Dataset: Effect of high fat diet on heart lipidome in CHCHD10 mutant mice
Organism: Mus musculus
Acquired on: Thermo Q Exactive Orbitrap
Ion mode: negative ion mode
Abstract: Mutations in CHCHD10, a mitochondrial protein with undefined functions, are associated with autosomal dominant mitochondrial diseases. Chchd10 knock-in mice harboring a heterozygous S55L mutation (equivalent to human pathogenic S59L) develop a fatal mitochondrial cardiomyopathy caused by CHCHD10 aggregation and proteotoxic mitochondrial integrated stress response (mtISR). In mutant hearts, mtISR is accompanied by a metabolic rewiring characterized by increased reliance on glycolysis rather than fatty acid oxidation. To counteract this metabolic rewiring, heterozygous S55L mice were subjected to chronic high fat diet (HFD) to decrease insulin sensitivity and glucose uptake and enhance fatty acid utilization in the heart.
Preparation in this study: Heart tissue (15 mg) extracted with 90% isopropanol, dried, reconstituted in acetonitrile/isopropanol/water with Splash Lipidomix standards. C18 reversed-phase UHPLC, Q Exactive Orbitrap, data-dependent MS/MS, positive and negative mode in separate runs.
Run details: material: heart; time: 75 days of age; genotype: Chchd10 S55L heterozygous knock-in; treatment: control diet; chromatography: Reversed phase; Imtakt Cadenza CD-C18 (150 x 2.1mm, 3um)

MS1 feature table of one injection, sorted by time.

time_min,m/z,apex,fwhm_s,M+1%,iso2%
17.14,912.536,1.8e5,11,-,-
17.16,880.547,1.7e5,7,-,-
17.16,858.523,1.6e5,11,32,-
17.16,964.550,1.5e5,5,-,-
17.18,1219.767,1.5e5,7,-,-
17.18,796.543,1.1e5,9,-,-
17.18,1065.994,8.9e4,10,-,-
17.18,242.176,4.8e4,16,-,-
17.20,752.523,9.0e4,8,-,-
17.20,294.179,4.9e4,10,-,-
17.22,840.576,4.7e5,13,59,23
17.22,953.537,2.4e5,10,-,-
17.22,900.569,2.0e5,11,-,-
17.22,249.978,1.5e5,11,-,-
17.22,817.571,1.3e5,7,-,-
17.22,894.546,8.5e4,7,-,-
17.23,823.484,2.6e5,9,37,-
17.23,1550.032,1.3e5,5,-,-
17.23,1443.090,1.1e5,7,-,-
17.23,808.548,8.9e4,6,-,-
17.23,831.501,8.6e4,9,-,-
17.25,868.466,2.4e5,8,60,-
17.25,1502.018,2.3e5,7,59,-
17.25,708.498,2.2e5,11,49,-
17.25,1487.032,2.2e5,7,101,-
17.25,822.471,2.2e5,8,-,-
17.25,1500.004,2.0e5,6,76,-
17.25,874.483,1.8e5,6,-,-
17.25,299.259,6.1e4,16,-,-
17.27,1530.085,5.9e5,5,-,-
17.27,904.570,4.0e5,9,59,-
17.27,801.503,3.4e5,10,-,-
17.27,1526.035,3.2e5,8,134,-
17.27,937.582,2.0e5,11,57,-
17.27,1513.049,1.7e5,9,95,-
17.27,925.593,1.5e5,7,-,-
17.29,904.607,4.1e5,13,65,-
17.29,696.497,2.8e5,9,-,-
17.29,1555.059,1.6e5,13,-,-
17.29,233.154,1.5e5,10,-,-
17.29,925.442,1.3e5,9,-,-
17.29,326.187,6.8e4,11,-,-
17.31,920.564,5.9e5,13,65,-
17.31,1556.104,4.1e5,8,84,56
17.31,842.547,3.8e5,13,53,54
17.31,761.553,1.7e5,11,-,-
17.31,312.172,4.8e4,10,-,-
17.33,745.567,3.4e5,10,-,-
17.33,793.557,2.7e5,9,-,-
17.33,1552.048,2.3e5,11,129,-
17.33,734.538,1.5e5,6,-,-
17.33,951.457,1.3e5,9,-,-
17.33,1598.115,7.4e4,10,-,-
17.35,827.520,3.3e5,10,-,-
17.35,763.966,1.4e5,11,-,-
17.35,578.513,1.2e5,9,-,-
17.35,1595.112,7.3e4,6,-,-
17.37,894.481,2.1e5,9,68,-
17.37,848.484,2.0e5,13,-,-
17.37,765.070,1.4e5,9,-,-
17.37,221.154,6.5e4,9,-,-
17.39,869.567,4.3e5,15,-,-
17.39,561.523,3.1e5,10,51,-
17.39,1570.100,2.3e5,10,-,-
17.39,765.084,1.6e5,11,-,-
17.39,793.609,1.4e5,9,-,-
17.41,219.014,3.7e5,73,-,-
17.41,1517.127,3.6e5,8,84,45
17.41,828.494,2.4e5,10,-,-
17.41,794.564,1.4e5,9,-,-
17.41,959.019,1.1e5,7,-,-
17.41,217.737,4.9e4,6,-,-
17.43,865.590,3.0e5,11,-,-
17.43,832.588,2.8e5,10,-,-
17.43,799.549,2.1e5,9,-,-
17.43,737.584,1.8e5,9,-,-
17.43,828.511,1.7e5,8,-,-
17.43,554.478,1.4e5,10,-,-
17.43,1491.113,1.3e5,10,-,-
17.43,205.654,1.2e5,7,-,-
17.43,751.552,1.2e5,7,-,-
17.43,830.497,8.0e4,7,-,-
17.45,787.569,1.6e5,9,-,-
17.45,1581.181,1.3e5,5,-,-
17.45,734.512,1.2e5,11,-,-
17.45,946.579,9.1e4,21,-,-
17.46,221.894,2.7e5,10,-,-
17.46,1594.141,2.2e5,5,99,-
17.46,1539.058,2.2e5,11,-,-
17.46,898.571,1.5e5,13,-,-
17.46,1017.524,1.4e5,9,-,-
17.46,750.544,1.4e5,7,-,-
17.46,222.145,1.4e5,7,-,-
17.46,971.529,1.4e5,8,-,-
17.46,782.638,1.3e5,7,-,-
17.46,871.549,1.1e5,9,-,-
17.46,748.572,1.1e5,9,-,-
17.48,845.566,6.1e5,15,-,-
17.48,878.553,4.5e5,8,48,24
17.48,922.577,2.7e5,10,48,-
17.48,946.013,2.1e5,8,-,-
17.48,900.498,1.2e5,14,-,-
17.48,847.570,1.1e5,11,-,-
17.50,800.538,2.7e5,9,-,-
17.50,760.549,1.7e5,9,-,-
17.50,844.559,1.1e5,9,-,-
17.52,776.551,4.5e5,8,-,-
17.52,848.581,2.0e5,10,-,-
17.54,231.931,3.7e5,44,-,-
17.54,1480.037,2.6e5,9,103,-
17.54,1275.754,1.7e5,6,-,-
17.54,904.568,1.7e5,7,-,-
17.54,346.055,9.6e4,38,-,-
17.54,1560.100,8.9e4,8,-,-
17.56,945.510,1.6e5,10,-,-
17.56,908.565,1.6e5,7,-,-
17.56,844.466,1.5e5,5,-,-
17.56,728.525,7.6e4,8,-,-
17.58,1499.089,3.5e5,8,51,-
17.58,801.567,3.4e5,11,-,-
17.58,1525.106,2.6e5,5,-,-
17.58,777.502,2.1e5,5,-,-
17.58,882.488,1.0e5,17,-,-
17.58,312.172,8.7e4,3,-,-
17.60,1259.799,4.6e5,9,69,-
17.60,473.282,2.0e5,7,-,-
17.60,1504.062,1.9e5,7,123,-
17.60,736.551,1.8e5,11,-,-
17.60,798.470,1.4e5,7,-,-
17.62,1516.011,3.1e5,6,87,-
17.62,1484.008,2.3e5,7,121,80
17.62,715.446,2.3e5,7,-,-
17.62,1466.970,1.8e5,16,-,-
17.62,326.187,1.7e5,5,-,-
17.62,695.996,6.7e4,10,-,-
17.64,787.596,4.6e5,11,67,-
17.64,1530.088,4.4e5,18,107,-
17.64,1250.783,2.9e5,7,-,-
17.64,1249.778,2.0e5,15,-,-
17.64,924.395,1.7e5,7,-,-
17.64,864.567,1.5e5,9,-,-
17.64,934.602,1.1e5,13,-,-
17.64,894.443,1.1e5,13,-,-
17.64,232.364,6.4e4,14,-,-
17.66,1456.038,5.5e5,11,114,81
17.66,876.472,4.9e5,11,-,-
17.66,339.199,2.9e5,28,-,-
17.66,830.477,2.8e5,11,-,-
17.66,221.154,1.9e5,5,-,-
17.66,379.268,1.7e5,10,-,-
17.68,747.059,3.6e5,7,-,-
17.68,1506.078,2.8e5,10,-,-
17.68,215.009,2.5e5,68,-,-
17.68,236.105,1.6e5,5,-,-
17.68,791.593,1.6e5,9,-,-
17.68,1487.025,1.5e5,10,-,-
17.68,232.369,7.8e4,10,-,-
17.69,1512.039,5.8e5,13,81,-
17.69,1584.063,5.7e5,9,134,72
17.69,325.184,4.6e5,44,-,-
17.69,597.485,4.5e5,10,44,-
17.69,293.176,4.2e5,34,-,-
17.69,933.447,4.0e5,10,44,-
17.69,831.487,3.1e5,16,-,-
17.69,1554.075,1.8e5,13,82,-
17.69,327.232,1.8e5,8,-,-
17.69,635.883,9.8e4,8,-,-
17.71,1482.053,5.2e5,9,110,-
17.71,1510.024,2.9e5,10,94,-
17.71,846.437,2.6e5,9,-,-
17.71,746.975,1.6e5,7,-,-
17.71,481.332,6.8e4,17,-,-
17.73,311.168,4.2e5,49,-,-
17.73,918.587,2.3e5,6,-,-
17.73,877.475,1.5e5,9,-,-
17.75,1536.044,2.6e5,14,113,106
17.75,933.599,2.2e5,15,-,-
17.75,763.569,2.0e5,10,-,-
17.75,690.006,1.5e5,25,-,-
17.77,1556.101,3.1e5,17,106,60
17.77,851.566,2.8e5,11,-,-
17.77,1560.062,2.3e5,8,112,-
17.77,634.882,2.2e5,17,-,-
17.77,1542.027,2.2e5,11,117,-
17.77,856.492,1.8e5,9,-,-
17.77,265.147,6.3e4,25,-,-
17.77,294.179,6.3e4,7,-,-
17.77,211.824,5.8e4,8,-,-
17.77,211.820,4.4e4,5,-,-
17.79,1540.109,4.0e5,6,74,-
17.79,952.590,3.2e5,9,-,-
17.79,858.525,3.1e5,15,-,-
17.79,902.485,2.8e5,8,-,-
17.79,762.566,2.5e5,14,-,-
17.79,1587.075,2.2e5,13,-,-
17.79,959.614,1.6e5,7,-,-
17.81,633.884,1.0e5,8,-,-
17.83,875.565,4.7e5,9,53,-
17.83,1544.110,3.4e5,6,82,-
17.83,848.582,3.0e5,10,-,-
17.83,884.564,2.5e5,6,-,-
17.85,752.523,3.6e5,9,-,-
17.85,833.567,1.5e5,10,-,-
17.85,650.948,1.2e5,9,-,-
17.85,309.171,4.6e4,7,-,-
17.87,845.567,1.8e5,10,-,-
17.87,723.516,1.4e5,8,-,-
17.89,864.612,5.1e5,13,-,-
17.89,962.554,4.3e5,16,-,-
17.89,794.569,2.4e5,8,-,-
17.89,1026.524,1.3e5,5,-,-
17.90,694.994,2.5e5,51,-,-
17.90,825.564,2.2e5,16,-,-
17.90,824.546,2.2e5,11,-,-
17.90,992.572,1.4e5,8,-,-
17.90,964.564,5.9e4,9,-,-
17.92,877.902,3.8e5,8,-,-
17.92,1549.100,2.4e5,10,79,-
17.92,923.584,2.0e5,16,-,-
17.94,647.466,5.8e5,14,37,-
17.94,219.901,3.4e5,11,-,-
17.94,844.564,1.2e5,8,-,-
17.94,1019.669,8.6e4,14,-,-
17.96,1008.550,4.9e5,13,41,-
17.96,865.617,2.5e5,10,-,-
17.96,930.560,2.5e5,9,-,-
17.96,219.776,1.3e5,11,-,-
17.96,220.152,7.7e4,9,-,-
17.98,1574.117,5.0e5,17,123,45
17.98,798.544,4.5e5,10,-,-
17.98,955.552,4.0e5,14,73,-
17.98,1507.070,2.9e5,9,73,-
17.98,963.559,2.5e5,10,-,-
17.98,1014.567,1.7e5,10,-,-
17.98,1266.984,1.6e5,20,-,-
17.98,221.894,7.6e4,14,-,-
17.98,220.768,4.4e4,9,-,-
18.00,824.582,1.4e5,9,-,-
18.00,1530.050,1.3e5,8,-,-
18.02,832.512,5.3e5,13,52,-
18.02,808.511,2.5e5,10,-,-
18.02,640.625,1.0e5,9,-,-
18.04,922.580,3.4e5,18,-,-
18.04,1540.073,1.8e5,8,110,-
18.04,1476.085,1.3e5,6,-,-
18.04,1222.785,1.2e5,7,-,-
18.04,827.521,9.6e4,6,-,-
18.04,340.203,5.5e4,10,-,-
18.06,863.600,2.4e5,10,-,-
18.06,1532.071,1.5e5,7,-,-
18.06,1566.081,1.3e5,6,-,-
18.06,1538.056,1.2e5,8,-,-
18.06,1502.100,1.2e5,6,-,-
18.06,736.477,1.1e5,6,-,-
18.08,842.532,2.1e5,9,53,-
18.08,809.514,1.3e5,8,-,-
18.08,689.005,1.1e5,10,-,-
18.10,231.931,2.1e5,14,-,-
18.10,1488.044,1.9e5,5,104,107
18.12,1514.058,5.9e5,6,82,39
18.12,702.508,3.6e5,7,45,-
18.12,1470.032,2.1e5,6,71,-
18.12,807.491,1.8e5,6,-,-
18.12,907.625,1.4e5,8,-,-
18.12,1397.002,1.3e5,6,-,-
18.12,806.478,1.3e5,8,-,-
18.12,858.488,1.2e5,7,-,-
18.12,236.105,1.2e5,9,-,-
18.12,1464.043,1.1e5,6,-,-
18.12,1209.781,1.0e5,10,-,-
18.12,798.607,8.7e4,9,-,-
18.13,862.597,4.3e5,16,-,-
18.13,785.509,3.6e5,8,-,-
18.13,1433.070,2.2e5,9,80,-
18.13,909.599,2.0e5,6,41,-
18.13,1496.049,2.0e5,6,72,-
18.13,850.598,1.6e5,8,-,-
18.13,473.282,1.3e5,9,-,-
18.13,914.539,1.2e5,7,-,-
18.15,728.524,4.4e5,9,40,-
18.15,1524.092,2.5e5,10,79,-
18.15,1476.048,1.7e5,6,82,70
18.15,297.152,1.1e5,17,-,-
18.15,1480.071,1.0e5,5,117,-
18.17,866.590,5.5e5,8,-,-
18.17,1498.066,3.6e5,11,105,80
18.17,1562.077,2.1e5,6,64,-
18.17,860.539,2.0e5,11,-,-
18.17,862.522,1.7e5,5,-,-
18.17,634.882,1.3e5,9,-,-
18.17,908.518,1.2e5,7,-,-
18.19,1572.123,4.0e5,7,60,-
18.19,249.978,1.2e5,28,-,-
18.21,672.498,4.4e5,10,-,-
18.21,1237.777,2.6e5,9,94,-
18.21,1280.829,2.6e5,7,-,-
18.23,1598.136,3.6e5,5,-,-
18.23,867.596,3.1e5,9,-,-
18.23,1526.107,1.8e5,8,-,-
18.23,676.499,1.4e5,7,-,-
18.25,934.535,2.5e5,10,-,-
18.25,1479.126,2.1e5,6,-,-
18.25,1506.090,1.7e5,9,-,-
18.27,1534.115,6.1e5,9,-,-
18.27,901.582,4.0e5,10,-,-
18.29,1335.116,3.9e5,9,50,-
18.29,201.397,2.9e5,10,-,-
18.29,201.272,1.1e5,6,-,-
18.31,765.569,3.2e5,8,46,-
18.31,1278.057,1.8e5,6,-,-
18.31,1253.809,1.2e5,6,-,-
18.33,805.517,4.4e5,8,-,-
18.33,1532.103,3.5e5,11,107,-
18.33,1305.082,2.5e5,7,-,-
18.33,207.257,2.4e5,7,-,-
18.33,902.584,2.1e5,11,-,-
18.34,855.249,4.9e5,8,45,-
18.34,701.512,4.2e5,11,-,-
18.34,771.575,2.7e5,6,-,-
18.34,853.915,2.6e5,8,-,-
18.34,1584.133,2.1e5,6,-,-
18.34,985.554,2.0e5,8,-,-
18.36,213.776,2.0e5,6,-,-
18.38,213.901,4.1e5,8,-,-
18.38,214.152,8.0e4,6,-,-
18.40,938.552,3.3e5,8,-,-
18.40,853.956,2.3e5,7,-,-
18.42,1265.982,5.4e5,633,-,-
18.42,1248.800,3.4e5,9,-,-
18.42,892.607,2.3e5,8,-,-
18.44,754.539,4.9e5,9,-,-
18.44,796.578,3.5e5,14,-,-
18.44,205.410,1.5e5,7,-,-
18.46,850.561,4.0e5,14,-,-
18.46,1521.140,3.4e5,6,145,-
18.46,591.522,3.1e5,6,-,-
18.46,231.931,2.4e5,8,-,-
18.46,473.282,8.7e4,11,-,-
18.48,827.629,3.3e5,13,39,-
18.48,977.624,3.1e5,8,-,-
18.48,1247.798,2.8e5,10,-,-
18.48,327.232,2.5e5,8,-,-
18.50,1542.086,5.6e5,8,86,50
18.50,1558.085,5.4e5,8,87,-
18.50,789.970,5.4e5,10,45,-
18.50,325.184,3.2e5,6,-,-
18.50,1524.100,2.9e5,11,101,-
18.50,786.546,2.5e5,8,-,-
18.50,1541.075,2.4e5,5,-,-
18.50,968.423,2.4e5,6,-,-
18.52,1581.091,5.1e5,6,-,-
18.52,920.496,4.8e5,8,-,-
18.52,875.509,3.7e5,7,-,-
18.52,977.472,3.0e5,6,-,-
18.52,888.514,2.7e5,6,-,-
18.52,835.532,1.2e5,10,-,-
18.52,674.484,1.1e5,7,-,-
18.54,891.586,5.4e5,15,-,-
18.54,874.503,4.1e5,8,-,-
18.54,1480.890,3.5e5,6,-,-
18.54,814.597,3.3e5,8,-,-
18.55,890.467,1.9e5,6,-,-
18.59,202.551,2.5e5,5,-,-
18.61,1574.138,4.6e5,13,104,-
18.61,1510.120,3.8e5,9,133,-
18.61,859.617,3.6e5,7,-,-
18.63,1590.167,5.3e5,15,-,-
18.65,829.970,5.7e5,7,-,-
18.65,849.591,4.2e5,14,-,-
18.67,831.237,4.9e5,7,47,-
18.67,207.776,2.7e5,9,-,-
18.67,1564.150,2.6e5,7,-,-
18.67,1454.872,2.6e5,9,107,-
18.67,873.601,2.5e5,13,-,-
18.67,690.008,1.8e5,6,-,-
18.69,1591.169,4.8e5,14,-,-
18.69,279.232,9.1e4,7,-,-
18.71,914.556,4.3e5,15,-,-
18.71,960.552,3.7e5,14,-,-
18.71,978.526,1.9e5,6,-,-
18.73,795.575,2.3e5,9,-,-
18.75,762.547,4.2e5,9,70,-
18.75,1277.812,3.9e5,10,76,-
18.75,842.593,2.7e5,8,-,-
18.75,901.586,2.7e5,13,-,-
18.75,1476.100,2.1e5,6,-,-
18.75,971.666,1.2e5,10,-,-
18.76,915.559,2.6e5,15,-,-
18.76,789.612,1.9e5,7,-,-
18.76,687.543,1.2e5,7,-,-
18.78,801.567,5.4e5,11,-,-
18.78,754.541,5.2e5,8,-,-
18.78,1560.139,4.7e5,9,109,-
18.78,1540.071,2.7e5,7,-,-
18.78,790.616,2.4e5,5,-,-
18.78,1564.142,2.1e5,7,-,-
18.78,842.528,2.1e5,5,-,-
18.78,922.583,1.8e5,7,-,-
18.78,844.565,1.6e5,7,-,-
18.80,786.546,2.7e5,7,-,-
